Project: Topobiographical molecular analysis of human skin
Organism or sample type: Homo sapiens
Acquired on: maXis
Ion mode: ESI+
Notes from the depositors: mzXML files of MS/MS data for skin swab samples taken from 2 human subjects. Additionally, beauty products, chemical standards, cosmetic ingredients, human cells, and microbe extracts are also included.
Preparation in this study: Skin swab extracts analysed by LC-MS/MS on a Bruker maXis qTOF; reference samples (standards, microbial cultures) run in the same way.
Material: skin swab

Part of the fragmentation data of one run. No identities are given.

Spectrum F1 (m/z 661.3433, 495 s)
- 107.0803   341
- 142.9387   357
- 146.0944   349
- 223.1474   349
- 239.0853   341
- 283.1100   389
- 307.1935   357
- 309.2757   317
- 541.4077   1000
- 542.4141   516

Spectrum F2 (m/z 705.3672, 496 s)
- 163.0761   142
- 233.1421   123
- 265.1032   157
- 365.1344   843
- 377.2212   119
- 541.3989   134
- 585.4324   1000
- 586.4388   356
- 602.4244   123
- 605.4471   291

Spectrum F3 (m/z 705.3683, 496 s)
- 141.1128   153
- 142.9382   310
- 309.1270   259
- 309.2760   218
- 361.2662   167
- 365.1348   1000
- 366.1391   236
- 585.4320   801
- 586.4370   694
- 703.4899   278

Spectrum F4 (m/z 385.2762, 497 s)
- 91.0539   184
- 109.0656   219
- 127.0737   877
- 145.0869   228
- 239.2007   228
- 239.2407   263
- 245.1245   1000
- 263.1360   210
- 272.1009   219
- 370.3318   193

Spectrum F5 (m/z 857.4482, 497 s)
- 111.0429   385
- 177.0884   1000
- 178.0923   397
- 201.1137   309
- 314.2375   294
- 514.3433   302
- 545.2338   401
- 736.4347   244
- 745.3450   427
- 853.5045   374

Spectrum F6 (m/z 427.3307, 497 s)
- 119.0865   158
- 125.0591   228
- 135.1175   149
- 143.0706   358
- 207.1745   177
- 217.1929   166
- 267.2655   233
- 385.2844   1000
- 386.2860   214
- 425.3767   513

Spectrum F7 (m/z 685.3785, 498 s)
- 105.0341   369
- 177.0893   309
- 239.1265   221
- 325.1946   170
- 341.2650   180
- 409.2227   267
- 483.3591   157
- 603.4414   1000
- 604.4478   447
- 665.4614   152

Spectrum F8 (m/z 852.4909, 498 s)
- 105.0342   396
- 111.0432   311
- 129.0521   277
- 177.0898   1000
- 201.1118   596
- 313.2347   477
- 314.2365   255
- 377.1955   523
- 401.2201   243
- 535.3199   213

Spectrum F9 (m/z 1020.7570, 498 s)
- 115.1102   656
- 173.1521   1000
- 231.1928   574
- 281.0475   443
- 289.2339   476
- 291.2084   557
- 309.2841   492
- 558.3708   443
- 710.4336   443
- 1004.7609   738

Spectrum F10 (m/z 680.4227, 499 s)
- 105.0332   206
- 177.0899   1000
- 337.1041   147
- 341.2670   645
- 342.2682   158
- 365.1318   200
- 377.1943   465
- 378.1960   201
- 541.3724   214
- 603.4443   240

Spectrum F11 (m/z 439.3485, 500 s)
- 95.0841   481
- 119.0829   546
- 120.0873   435
- 121.1020   509
- 135.0778   528
- 137.0965   843
- 149.0956   1000
- 161.1321   481
- 165.1290   500
- 217.1612   454

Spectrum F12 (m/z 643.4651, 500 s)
- 171.0988   256
- 227.1260   353
- 313.2705   202
- 369.2253   784
- 387.2363   1000
- 388.2373   250
- 455.3722   359
- 483.3670   418
- 625.4658   996
- 626.4683   389

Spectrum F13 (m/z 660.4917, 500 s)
- 177.0917   581
- 341.2669   600
- 369.2256   771
- 377.1947   508
- 387.2354   1000
- 388.2405   267
- 455.3723   443
- 483.3653   494
- 625.4649   962
- 626.4727   403

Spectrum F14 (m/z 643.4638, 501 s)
- 125.0934   299
- 227.1279   613
- 369.2277   820
- 387.2357   1000
- 388.2405   534
- 455.3722   494
- 483.3651   497
- 484.3689   445
- 625.4637   680
- 626.4700   271

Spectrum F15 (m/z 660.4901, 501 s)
- 105.0334   276
- 177.0884   1000
- 227.1254   336
- 341.2666   974
- 369.2263   326
- 377.1943   757
- 387.2352   736
- 388.2330   188
- 483.3663   298
- 625.4645   417

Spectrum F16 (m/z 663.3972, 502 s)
- 105.0321   101
- 106.0351   87
- 177.0909   1000
- 178.0935   218
- 341.2676   711
- 342.2717   199
- 369.2276   92
- 377.1937   532
- 378.1972   153
- 541.3725   172

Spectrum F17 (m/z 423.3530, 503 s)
- 107.0853   172
- 121.1004   175
- 191.1781   152
- 203.1799   172
- 205.1930   222
- 217.1950   187
- 231.2099   225
- 385.2826   196
- 421.3332   158
- 423.3582   1000

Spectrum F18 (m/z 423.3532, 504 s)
- 109.0992   512
- 119.0825   430
- 135.1148   529
- 205.1946   1000
- 217.1943   950
- 219.1717   867
- 243.2156   487
- 259.2054   471
- 385.2886   487
- 421.3370   487

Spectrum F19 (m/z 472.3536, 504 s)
- 125.0592   130
- 126.0613   71
- 135.0441   97
- 153.0555   302
- 154.0611   86
- 171.0642   1000
- 172.0682   201
- 283.1884   168
- 284.1904   86
- 439.3580   77

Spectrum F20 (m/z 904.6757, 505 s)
- 111.0846   800
- 309.2002   742
- 408.2570   742
- 483.3520   1000
- 560.3891   714
- 577.3073   742
- 869.5997   742
- 889.6802   1000
- 901.6089   800
- 902.6319   828

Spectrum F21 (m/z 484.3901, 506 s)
- 99.0425   63
- 101.0595   62
- 105.0691   62
- 113.0599   56
- 133.1006   143
- 165.1262   58
- 175.1107   124
- 193.1212   383
- 211.1325   1000
- 212.1365   251

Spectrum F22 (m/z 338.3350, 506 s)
- 98.1041   818
- 109.1008   667
- 121.1000   667
- 126.0985   697
- 135.1221   848
- 163.1510   818
- 169.1501   727
- 212.1965   939
- 282.2668   758
- 321.3106   1000

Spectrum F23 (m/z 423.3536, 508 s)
- 107.0851   184
- 109.1014   138
- 133.1003   240
- 205.1934   145
- 217.1933   182
- 219.1732   296
- 327.2676   751
- 328.2697   201
- 339.2659   299
- 423.3599   1000

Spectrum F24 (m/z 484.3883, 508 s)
- 107.0854   166
- 133.0988   135
- 193.1214   319
- 195.1346   150
- 205.1204   110
- 211.1320   1000
- 212.1330   172
- 213.1477   451
- 451.3732   196
- 452.3822   169

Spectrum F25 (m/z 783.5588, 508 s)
- 114.0652   41
- 125.0958   41
- 393.2960   1000
- 394.2984   205
- 395.3023   61
- 413.2659   506
- 414.2697   112
- 445.3249   45
- 529.3531   48
- 744.4114   45

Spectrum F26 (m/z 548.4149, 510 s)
- 117.0910   259
- 173.1531   433
- 295.2253   333
- 299.2351   144
- 533.4534   151
- 539.9109   1000
- 540.4138   640
- 540.9163   274
- 542.3889   256
- 542.8905   278

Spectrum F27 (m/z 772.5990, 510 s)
- 111.0385   574
- 309.1912   471
- 335.2220   426
- 337.0953   529
- 365.1337   544
- 383.3685   456
- 473.2731   529
- 617.4460   485
- 755.5861   1000
- 756.5899   662

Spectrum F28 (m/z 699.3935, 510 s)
- 140.1178   508
- 163.0758   746
- 172.1263   492
- 177.0898   1000
- 343.2229   576
- 355.2805   542
- 419.2424   644
- 439.3720   475
- 578.3580   712
- 696.4796   492

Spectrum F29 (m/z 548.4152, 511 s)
- 173.1519   347
- 269.7164   188
- 277.2156   179
- 295.2263   224
- 539.9146   1000
- 540.4117   853
- 540.9170   223
- 541.4156   183
- 542.3914   365
- 542.8938   261

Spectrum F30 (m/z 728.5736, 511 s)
- 133.0844   247
- 163.1119   258
- 249.1120   215
- 337.1060   925
- 341.3415   349
- 401.2351   253
- 709.4891   263
- 711.5593   1000
- 712.5628   769
- 725.5579   253

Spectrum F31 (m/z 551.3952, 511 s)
- 173.1521   601
- 214.1536   424
- 231.1969   261
- 539.9125   823
- 540.4120   628
- 540.9106   418
- 542.3903   700
- 548.4258   1000
- 548.9259   754
- 549.4267   468

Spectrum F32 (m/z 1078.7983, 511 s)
- 115.1123   625
- 135.0829   600
- 149.0966   600
- 173.1526   900
- 231.1967   1000
- 313.2724   600
- 385.2198   600
- 734.5181   650
- 799.4985   700
- 1075.7532   875

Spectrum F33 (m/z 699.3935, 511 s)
- 105.0303   97
- 109.1008   81
- 169.1268   58
- 178.0983   118
- 253.1428   58
- 343.1603   97
- 439.4040   58
- 697.4389   74
- 697.5073   67
- 699.4038   1000

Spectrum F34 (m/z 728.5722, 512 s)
- 164.1124   175
- 337.1025   1000
- 338.1057   389
- 453.2449   311
- 454.2464   237
- 483.3635   335
- 521.3831   156
- 691.4801   175
- 711.4855   179
- 726.5160   179

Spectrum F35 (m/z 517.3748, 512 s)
- 98.0668   290
- 105.0329   376
- 111.1182   301
- 140.0825   269
- 163.1104   495
- 197.1581   290
- 231.1215   290
- 261.1461   721
- 292.8649   290
- 515.3629   1000

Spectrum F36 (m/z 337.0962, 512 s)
- 111.0763   760
- 151.1110   760
- 153.0209   880
- 180.0938   760
- 192.1211   1000
- 247.8564   760
- 282.1920   1000
- 321.2008   760
- 329.0840   760
- 335.1870   839

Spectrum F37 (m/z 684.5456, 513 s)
- 133.0878   212
- 295.2253   245
- 341.3380   250
- 369.2600   255
- 631.4949   212
- 649.4738   231
- 667.5374   1000
- 668.5333   434
- 681.5686   241
- 682.5680   250

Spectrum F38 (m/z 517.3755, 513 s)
- 109.0663   357
- 112.0843   329
- 152.0814   329
- 241.2218   371
- 261.1430   571
- 272.0252   400
- 279.2239   414
- 328.1720   371
- 481.3881   643
- 515.3674   1000

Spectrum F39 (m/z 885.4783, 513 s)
- 177.0906   1000
- 377.1967   252
- 509.3053   400
- 545.2297   290
- 546.2256   213
- 563.3451   316
- 599.2800   213
- 745.3480   245
- 763.4565   265
- 881.5488   219

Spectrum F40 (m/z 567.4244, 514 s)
- 175.1108   141
- 202.1204   267
- 220.1320   98
- 248.1273   399
- 249.1251   100
- 266.1374   1000
- 267.1404   198
- 378.2619   426
- 379.2742   116
- 565.4415   86

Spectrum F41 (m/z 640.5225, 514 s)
- 133.0858   199
- 177.1122   218
- 221.1383   111
- 265.1638   119
- 341.3391   256
- 371.2253   188
- 385.3701   117
- 623.5082   1000
- 624.5085   433
- 625.5237   138

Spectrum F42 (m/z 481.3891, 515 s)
- 121.1000   196
- 194.1152   120
- 222.1108   1000
- 223.1189   120
- 239.2385   114
- 240.1220   203
- 334.2373   141
- 352.2482   147
- 353.2379   101
- 479.3687   347

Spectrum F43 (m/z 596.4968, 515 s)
- 133.0874   150
- 134.0911   61
- 177.1106   75
- 221.1370   78
- 313.3101   59
- 327.1978   128
- 341.3414   125
- 385.3680   81
- 579.4823   1000
- 580.4847   319

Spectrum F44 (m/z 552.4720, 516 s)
- 133.0869   168
- 177.1114   78
- 239.1478   62
- 283.1756   212
- 341.3378   177
- 342.3453   75
- 385.3637   83
- 535.4556   1000
- 536.4582   406
- 537.4626   125

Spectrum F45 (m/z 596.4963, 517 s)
- 105.0299   124
- 133.0818   195
- 177.0930   243
- 255.2294   261
- 341.3477   177
- 342.3434   164
- 491.4230   128
- 579.4792   1000
- 580.4880   270
- 581.4942   155

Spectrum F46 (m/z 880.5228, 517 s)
- 105.0337   668
- 111.0441   556
- 177.0896   1000
- 183.1040   293
- 201.1126   353
- 341.2669   989
- 377.1946   474
- 451.3543   370
- 541.3759   567
- 577.2991   315

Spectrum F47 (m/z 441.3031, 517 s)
- 100.0714   82
- 107.0897   82
- 169.0623   79
- 175.0147   1000
- 176.0195   126
- 199.1537   94
- 231.2032   85
- 301.1563   179
- 409.3789   88
- 439.3363   642

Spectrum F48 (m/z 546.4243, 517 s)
- 171.1055   99
- 201.1098   127
- 239.0962   88
- 273.1694   426
- 311.2932   1000
- 312.2997   278
- 511.3860   120
- 529.4138   109
- 543.3979   278
- 544.4048   310

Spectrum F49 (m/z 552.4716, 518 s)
- 133.0852   174
- 177.1106   79
- 283.1748   183
- 313.3131   79
- 357.3375   90
- 358.3402   66
- 463.3928   105
- 535.4561   1000
- 536.4567   255
- 537.4662   76

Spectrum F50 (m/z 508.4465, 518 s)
- 133.0850   74
- 177.1109   47
- 221.1354   38
- 227.1311   38
- 239.1484   177
- 240.1527   37
- 491.4289   1000
- 492.4306   279
- 493.4349   109
- 508.4538   110

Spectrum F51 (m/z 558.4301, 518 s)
- 109.1009   482
- 177.1076   536
- 180.1394   464
- 209.1725   429
- 221.1335   464
- 267.1162   482
- 297.1371   447
- 485.3759   536
- 527.3940   750
- 556.4616   1000

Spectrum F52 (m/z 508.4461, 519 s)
- 133.0842   154
- 177.1131   80
- 209.1161   101
- 239.1471   181
- 341.3395   62
- 342.3401   46
- 369.2404   46
- 491.4302   1000
- 492.4331   177
- 493.4388   69

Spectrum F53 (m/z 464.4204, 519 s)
- 133.0856   82
- 177.1144   89
- 195.1215   332
- 196.1243   41
- 253.2854   50
- 445.3708   45
- 447.4041   1000
- 448.4070   307
- 449.4110   78
- 464.4237   69

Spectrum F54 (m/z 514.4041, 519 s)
- 177.0892   981
- 181.1200   679
- 191.1058   528
- 193.1211   1000
- 209.1198   868
- 214.1155   510
- 311.2281   491
- 355.3172   623
- 461.3943   547
- 481.3638   604

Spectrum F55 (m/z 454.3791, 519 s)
- 111.0438   103
- 154.1209   61
- 161.0952   132
- 175.0144   181
- 179.1076   100
- 196.1307   59
- 436.3773   1000
- 437.3809   333
- 438.3862   64
- 452.4681   103

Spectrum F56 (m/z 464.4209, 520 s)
- 133.0858   95
- 169.1948   33
- 177.1107   74
- 195.1214   351
- 323.1375   36
- 341.3351   53
- 447.4030   1000
- 448.4055   244
- 449.4055   44

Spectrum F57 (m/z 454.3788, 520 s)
- 111.0412   224
- 133.1008   162
- 175.0152   374
- 179.1049   421
- 180.1104   131
- 196.1343   195
- 415.3547   147
- 436.3781   1000
- 437.3818   241
- 438.3866   166

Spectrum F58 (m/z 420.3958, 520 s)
- 133.0854   338
- 151.0957   629
- 152.0984   105
- 282.2519   84
- 283.2534   71
- 297.3145   75
- 341.3367   85
- 403.3748   1000
- 404.3795   312
- 405.3885   82

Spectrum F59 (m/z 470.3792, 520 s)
- 107.0835   225
- 315.1758   216
- 375.3435   1000
- 376.3533   261
- 395.6699   216
- 412.3289   216
- 413.3792   279
- 427.2717   423
- 431.3883   333
- 437.3645   306

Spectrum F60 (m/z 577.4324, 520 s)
- 115.1092   200
- 117.0893   130
- 173.1527   269
- 269.7173   157
- 339.3131   141
- 568.9319   1000
- 569.4343   713
- 569.9355   162
- 571.4101   258
- 571.9138   290

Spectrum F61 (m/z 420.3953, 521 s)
- 111.1138   81
- 133.0845   227
- 151.0959   1000
- 152.0998   46
- 281.2483   54
- 282.2515   130
- 341.3322   54
- 403.3761   917
- 404.3793   248
- 405.3818   91

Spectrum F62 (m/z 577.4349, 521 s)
- 115.1112   175
- 117.0904   164
- 173.1524   255
- 231.1955   156
- 272.1962   152
- 568.9334   1000
- 569.4357   908
- 569.9382   206
- 570.4391   130
- 571.4105   137

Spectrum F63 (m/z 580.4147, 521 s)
- 115.1113   239
- 173.1521   195
- 269.7184   179
- 568.9362   547
- 569.4376   412
- 569.9349   256
- 571.4109   396
- 577.4462   724
- 577.9485   1000
- 578.4495   531

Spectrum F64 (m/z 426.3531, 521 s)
- 107.0861   610
- 109.0677   610
- 123.0762   878
- 133.1054   634
- 137.1287   683
- 239.1454   731
- 265.1280   731
- 391.3905   610
- 409.3267   1000
- 411.3586   927

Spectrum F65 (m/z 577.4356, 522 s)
- 115.1111   255
- 173.1528   531
- 231.1951   158
- 269.7202   141
- 298.7361   178
- 568.9337   1000
- 569.4348   997
- 569.9355   322
- 571.4077   458
- 571.9121   217

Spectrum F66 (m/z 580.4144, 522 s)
- 173.1527   291
- 231.1931   150
- 568.9324   445
- 569.4323   440
- 569.9374   258
- 571.4102   236
- 571.9113   224
- 577.4453   825
- 577.9486   1000
- 578.4485   605

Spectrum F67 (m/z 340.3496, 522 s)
- 105.0334   632
- 163.0745   1000
- 173.0040   158
- 194.1631   158
- 233.0024   140
- 256.2683   152
- 264.1285   152
- 265.1311   135
- 306.7232   152
- 338.1061   719

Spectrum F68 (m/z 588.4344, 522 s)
- 101.0592   52
- 111.0447   89
- 129.0541   87
- 201.1106   203
- 313.2357   1000
- 314.2400   183
- 459.2909   61
- 460.2958   70
- 571.4191   157
- 572.4203   89

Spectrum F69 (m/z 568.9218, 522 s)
- 115.1106   274
- 117.0878   354
- 173.1523   526
- 201.1106   326
- 214.1547   305
- 269.7191   232
- 298.7409   263
- 299.2426   281
- 313.2355   1000
- 314.2385   340

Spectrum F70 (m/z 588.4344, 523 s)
- 111.0427   123
- 129.0535   135
- 201.1111   267
- 241.1807   104
- 313.2358   1000
- 314.2405   221
- 329.1635   83
- 459.2923   72
- 460.3004   70
- 571.4161   116

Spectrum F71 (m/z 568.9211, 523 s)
- 115.1099   301
- 173.1530   1000
- 231.1981   283
- 243.1736   390
- 264.2678   279
- 269.7197   346
- 280.2602   243
- 298.7387   467
- 314.2389   246
- 552.4969   405

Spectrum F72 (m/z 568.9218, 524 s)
- 117.0892   419
- 173.1507   1000
- 214.1554   332
- 231.1929   274
- 233.1726   344
- 241.1938   278
- 269.7202   270
- 298.7399   249
- 327.7565   228
- 405.3122   224

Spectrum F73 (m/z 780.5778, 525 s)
- 115.1110   340
- 117.0892   245
- 175.1327   156
- 233.1799   266
- 283.2569   248
- 337.1027   638
- 338.1060   330
- 365.1339   1000
- 366.1329   433
- 777.5776   192

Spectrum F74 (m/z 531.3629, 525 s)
- 171.1340   647
- 227.1191   735
- 227.1975   765
- 242.1647   706
- 264.2868   765
- 277.1781   676
- 369.1962   765
- 493.4023   735
- 529.3694   1000
- 529.4221   794

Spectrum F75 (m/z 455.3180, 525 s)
- 174.8077   50
- 175.0146   1000
- 176.0171   111
- 181.1210   94
- 187.1466   50
- 193.0222   104
- 195.1366   81
- 315.1752   63
- 329.2397   72
- 437.3701   54

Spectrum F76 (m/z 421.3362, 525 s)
- 127.1469   135
- 133.0997   111
- 149.0221   307
- 159.1165   120
- 171.1369   128
- 173.1312   115
- 175.1469   111
- 217.1576   1000
- 218.1582   241
- 421.3401   978

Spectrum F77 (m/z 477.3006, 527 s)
- 93.0740   75
- 118.9796   75
- 175.0207   147
- 195.0783   78
- 277.1461   88
- 337.1526   363
- 338.1475   103
- 362.7304   88
- 475.3763   209
- 477.3071   1000

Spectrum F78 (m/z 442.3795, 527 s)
- 109.1001   50
- 145.1217   50
- 163.1333   61
- 175.0135   130
- 245.2272   50
- 263.2340   119
- 307.2613   1000
- 308.2651   195
- 309.2726   68
- 425.3646   89

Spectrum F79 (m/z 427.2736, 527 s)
- 99.0457   51
- 127.0748   187
- 247.2371   79
- 307.2634   258
- 308.2690   57
- 407.3324   81
- 409.3415   107
- 411.3544   65
- 425.3450   65
- 427.2798   1000

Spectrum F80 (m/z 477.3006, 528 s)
- 163.0800   106
- 175.1154   106
- 177.1127   90
- 196.9933   145
- 337.1515   1000
- 338.1534   188
- 442.3775   102
- 459.2799   94
- 475.3146   98
- 475.3515   113

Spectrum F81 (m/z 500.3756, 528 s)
- 119.0853   83
- 157.0036   106
- 175.0148   1000
- 176.0179   117
- 179.1045   93
- 193.0227   163
- 299.2607   73
- 315.1721   453
- 455.3267   344
- 456.3344   122

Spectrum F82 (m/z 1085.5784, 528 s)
- 342.2697   964
- 423.2068   600
- 563.3561   836
- 623.3070   618
- 745.3416   872
- 763.4603   1000
- 764.4533   672
- 1080.6479   964
- 1081.6483   945
- 1082.6389   745

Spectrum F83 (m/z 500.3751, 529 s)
- 141.1652   50
- 175.0154   1000
- 176.0159   129
- 315.1723   510
- 316.1772   69
- 339.3226   49
- 455.3294   245
- 456.3295   122
- 461.3192   64
- 498.3696   65

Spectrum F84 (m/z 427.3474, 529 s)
- 109.0997   95
- 173.0917   95
- 191.1786   74
- 391.3290   69
- 407.3659   63
- 409.3451   1000
- 410.3497   322
- 411.3574   86
- 425.2850   109
- 425.3690   72

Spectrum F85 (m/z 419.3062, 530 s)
- 121.0289   107
- 122.1076   59
- 127.1476   392
- 128.1502   193
- 129.0547   105
- 149.0223   1000
- 167.0325   83
- 171.1407   63
- 231.2093   59
- 293.1712   160

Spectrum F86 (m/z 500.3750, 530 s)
- 175.0145   1000
- 176.0177   109
- 193.0231   141
- 227.1582   60
- 315.1685   324
- 316.1674   45
- 317.1790   45
- 455.3257   90
- 456.3335   70
- 457.3248   52

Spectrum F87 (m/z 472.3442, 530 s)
- 175.0150   1000
- 176.0199   88
- 193.0240   80
- 315.1715   242
- 316.1726   54
- 455.3268   106

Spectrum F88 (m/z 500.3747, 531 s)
- 175.0150   1000
- 175.1181   34
- 176.0171   59
- 193.0224   106
- 315.1700   516
- 316.1743   122
- 335.2623   37
- 455.3248   351
- 456.3282   76
- 497.3566   43

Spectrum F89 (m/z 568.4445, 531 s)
- 125.0607   116
- 125.0964   137
- 151.1101   104
- 167.1049   262
- 195.1000   383
- 259.1645   97
- 277.1783   367
- 278.1821   154
- 295.1887   1000
- 296.1939   345

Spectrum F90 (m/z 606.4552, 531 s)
- 117.0909   243
- 173.1528   285
- 365.1348   259
- 371.2391   228
- 423.3580   363
- 589.3994   269
- 597.9555   1000
- 598.4521   694
- 599.4597   404
- 600.9395   264

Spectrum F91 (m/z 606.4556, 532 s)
- 117.0896   357
- 173.1529   531
- 269.7186   263
- 423.3598   373
- 495.2911   349
- 597.9540   1000
- 598.4570   904
- 598.9538   338
- 600.4274   550
- 603.4639   271

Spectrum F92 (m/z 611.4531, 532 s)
- 121.1013   67
- 214.1557   86
- 231.1924   55
- 243.1750   107
- 295.2243   62
- 309.2778   69
- 423.3612   1000
- 424.3626   254
- 608.4198   175
- 609.4340   66

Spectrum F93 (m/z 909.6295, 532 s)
- 117.0897   34
- 175.0144   1000
- 176.0177   80
- 193.0245   118
- 315.1706   424
- 316.1716   113
- 455.3266   614
- 456.3282   219
- 650.6376   30
- 909.6378   62

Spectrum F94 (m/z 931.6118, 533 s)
- 175.0124   113
- 196.9983   62
- 198.0004   43
- 337.1517   112
- 455.3268   89
- 477.3086   1000
- 478.3112   332
- 479.3145   74
- 481.3630   63
- 928.6797   50

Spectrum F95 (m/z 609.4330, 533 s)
- 173.1520   115
- 423.3614   104
- 495.2937   70
- 597.9543   106
- 598.4572   102
- 598.9591   85
- 606.4681   347
- 606.9697   346
- 607.4177   1000
- 607.4645   173

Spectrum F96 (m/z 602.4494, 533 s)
- 101.0581   227
- 115.1113   314
- 129.0541   255
- 173.1541   267
- 215.1265   344
- 233.1723   274
- 289.2368   281
- 327.2530   1000
- 328.2541   372
- 585.4366   546

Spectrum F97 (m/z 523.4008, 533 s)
- 145.1220   203
- 235.1734   168
- 243.0984   669
- 251.1825   80
- 383.2538   1000
- 384.2574   267
- 385.2533   91
- 479.3185   181
- 509.4004   91
- 521.2137   99

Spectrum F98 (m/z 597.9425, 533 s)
- 112.0878   236
- 115.1109   281
- 129.0542   202
- 141.1130   1000
- 173.1515   750
- 231.1921   364
- 233.1760   244
- 327.2515   207
- 585.4371   290
- 596.4376   236

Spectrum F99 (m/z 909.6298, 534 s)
- 97.1045   35
- 157.0045   33
- 175.0146   1000
- 176.0186   54
- 193.0249   39
- 197.1388   35
- 315.1698   419
- 316.1749   50
- 455.3270   722
- 456.3311   180

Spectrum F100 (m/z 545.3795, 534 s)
- 136.0854   518
- 169.0262   426
- 185.1143   1000
- 195.1341   574
- 209.1140   704
- 212.2142   444
- 255.2447   481
- 265.0802   722
- 289.9600   407
- 315.1653   426

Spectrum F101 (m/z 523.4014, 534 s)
- 98.9822   80
- 145.1207   214
- 146.1265   83
- 175.0147   76
- 243.0979   462
- 245.1036   87
- 383.2537   1000
- 384.2555   339
- 479.3121   119
- 521.2205   87

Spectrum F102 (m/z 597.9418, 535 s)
- 112.0856   305
- 115.1105   558
- 141.1132   847
- 155.1053   313
- 173.1521   1000
- 225.0758   690
- 233.1737   389
- 269.7169   394
- 299.2426   341
- 317.1711   458

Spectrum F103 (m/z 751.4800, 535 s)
- 97.0633   304
- 274.1710   314
- 310.2799   500
- 311.2900   304
- 336.1840   255
- 337.1053   1000
- 399.1695   294
- 453.3029   265
- 748.6631   274
- 749.5120   284

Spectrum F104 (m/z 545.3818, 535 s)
- 157.1008   329
- 171.1003   356
- 175.0150   493
- 185.1167   548
- 217.1438   438
- 253.2157   329
- 265.0802   1000
- 323.1566   329
- 337.1068   507
- 369.3377   329

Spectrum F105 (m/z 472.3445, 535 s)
- 175.0148   1000
- 176.0186   52
- 193.0260   71
- 315.1713   302
- 316.1731   58
- 455.3258   110
- 456.3290   33

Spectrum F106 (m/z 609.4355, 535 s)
- 115.1105   126
- 117.0903   91
- 173.1535   309
- 231.1953   126
- 597.9537   285
- 598.4547   238
- 600.4337   159
- 606.4683   944
- 606.9702   1000
- 607.4693   608

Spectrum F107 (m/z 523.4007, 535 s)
- 124.9976   114
- 145.1228   270
- 243.0988   631
- 244.1026   93
- 383.2538   1000
- 384.2587   196
- 385.2578   72
- 393.3096   80
- 479.3169   86
- 480.3131   75

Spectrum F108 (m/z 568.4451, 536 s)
- 183.0984   258
- 184.0992   96
- 195.0996   103
- 213.1093   164
- 277.1810   201
- 279.1940   197
- 295.1898   1000
- 296.1884   144
- 523.4095   315
- 524.4228   149

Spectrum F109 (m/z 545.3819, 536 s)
- 137.1264   238
- 170.9937   267
- 185.1138   1000
- 265.0796   891
- 405.2416   366
- 427.3539   297
- 507.4105   257
- 508.3983   386
- 511.4352   416
- 543.3835   386

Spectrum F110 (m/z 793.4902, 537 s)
- 313.2336   97
- 337.1046   1000
- 338.1047   340
- 339.1073   60
- 481.2736   69
- 681.3744   71
- 682.3741   69
- 789.5485   97
- 790.6317   64
- 791.5679   67

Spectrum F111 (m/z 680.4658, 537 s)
- 327.0774   372
- 337.1029   132
- 365.1344   301
- 383.1404   629
- 439.2029   586
- 440.2079   198
- 495.2639   234
- 663.4516   1000
- 664.4556   427
- 665.4642   143

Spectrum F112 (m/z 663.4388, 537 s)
- 251.0457   319
- 307.1090   274
- 327.0770   890
- 328.0833   316
- 383.1393   1000
- 384.1494   316
- 439.2018   600
- 440.2027   331
- 607.3926   608
- 608.3888   414

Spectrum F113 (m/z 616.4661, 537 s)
- 111.0434   300
- 129.0541   387
- 201.1116   342
- 255.1946   843
- 327.2508   1000
- 328.2555   376
- 329.1581   491
- 345.2624   303
- 473.3070   725
- 599.4498   592

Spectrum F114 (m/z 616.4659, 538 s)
- 111.0441   220
- 129.0534   268
- 255.1950   427
- 327.2495   1000
- 329.1600   366
- 345.2622   242
- 455.2993   237
- 473.3094   608
- 599.4512   651
- 600.4536   359

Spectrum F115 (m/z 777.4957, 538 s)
- 115.1119   336
- 173.1533   1000
- 231.1940   540
- 232.1994   260
- 233.1722   510
- 269.7184   506
- 289.2375   353
- 298.7379   762
- 299.2349   298
- 347.2780   298

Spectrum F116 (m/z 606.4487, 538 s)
- 115.1103   215
- 117.0907   412
- 173.1528   328
- 225.0759   263
- 231.1968   223
- 493.2756   288
- 597.9524   1000
- 598.4521   544
- 598.9546   299
- 600.9356   452

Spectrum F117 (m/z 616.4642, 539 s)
- 129.0540   213
- 255.1937   775
- 327.2517   1000
- 328.2541   222
- 329.1583   203
- 455.2968   179
- 473.3088   524
- 474.3145   183
- 599.4501   729
- 600.4512   245

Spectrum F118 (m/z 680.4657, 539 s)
- 327.0769   346
- 337.1049   149
- 365.1343   393
- 383.1396   547
- 439.2017   485
- 440.2027   168
- 495.2651   247
- 663.4513   1000
- 664.4550   508
- 665.4583   147
